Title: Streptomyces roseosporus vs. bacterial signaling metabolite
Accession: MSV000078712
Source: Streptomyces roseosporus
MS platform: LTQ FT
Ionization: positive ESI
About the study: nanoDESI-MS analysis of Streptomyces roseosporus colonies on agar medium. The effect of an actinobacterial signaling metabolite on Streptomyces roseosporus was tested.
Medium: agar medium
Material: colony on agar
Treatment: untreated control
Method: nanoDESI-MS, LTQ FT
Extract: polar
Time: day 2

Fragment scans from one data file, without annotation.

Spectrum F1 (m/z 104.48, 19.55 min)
mz = [85.88, 86.85, 57.84, 92.14]
rel_int = [100, 92, 44, 4]

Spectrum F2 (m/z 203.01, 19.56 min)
mz = [73.82, 184.93, 185.99, 142.95, 191.90, 157.82, 157.07, 175.08, 130.01, 118.03]
rel_int = [100, 29, 22, 21, 9, 6, 6, 6, 6, 6]

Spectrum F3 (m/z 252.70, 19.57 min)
mz = [207.99, 148.90, 192.84, 235.04, 164.87, 233.99, 185.01, 208.94, 207.15, 83.95]
rel_int = [100, 73, 47, 32, 28, 19, 10, 9, 6, 6]

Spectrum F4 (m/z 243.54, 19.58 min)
mz = [225.03, 228.93, 198.04, 226.06, 167.85, 227.01, 210.00, 215.05, 146.98, 128.96]
rel_int = [100, 30, 23, 22, 17, 16, 10, 8, 7, 5]

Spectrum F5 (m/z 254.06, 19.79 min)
mz = [195.06, 194.06, 237.03, 212.07, 220.03, 238.02, 195.98]
rel_int = [100, 89, 84, 6, 6, 2, 2]

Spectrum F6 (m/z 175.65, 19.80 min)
mz = [156.98, 158.92, 157.99, 59.85, 115.92, 129.96, 128.89, 83.89, 111.91, 139.93]
rel_int = [100, 87, 72, 38, 32, 32, 23, 17, 14, 10]

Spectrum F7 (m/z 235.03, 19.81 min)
mz = [117.95, 165.93, 207.01, 162.00, 109.91, 216.98, 190.02, 131.95, 105.86, 137.90]
rel_int = [100, 37, 22, 19, 15, 13, 7, 6, 4, 4]

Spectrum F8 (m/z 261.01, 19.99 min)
mz = [131.93, 85.90, 244.04, 243.00]
rel_int = [100, 15, 14, 5]

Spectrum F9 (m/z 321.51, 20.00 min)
mz = [312.06, 191.92, 189.88, 303.03, 312.68, 304.00, 302.12, 192.89, 260.99, 190.88]
rel_int = [100, 84, 52, 25, 18, 10, 5, 5, 3, 3]

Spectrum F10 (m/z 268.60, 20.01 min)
mz = [164.83, 223.96, 151.92, 139.94, 251.02, 208.83, 180.80, 250.04, 165.91, 225.09]
rel_int = [100, 41, 36, 33, 32, 30, 16, 9, 7, 5]

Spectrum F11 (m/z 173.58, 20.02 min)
mz = [126.85, 130.98, 146.09, 127.92, 144.87, 154.93, 156.09, 129.05, 162.41, 116.96]
rel_int = [100, 91, 75, 67, 35, 31, 26, 25, 19, 15]
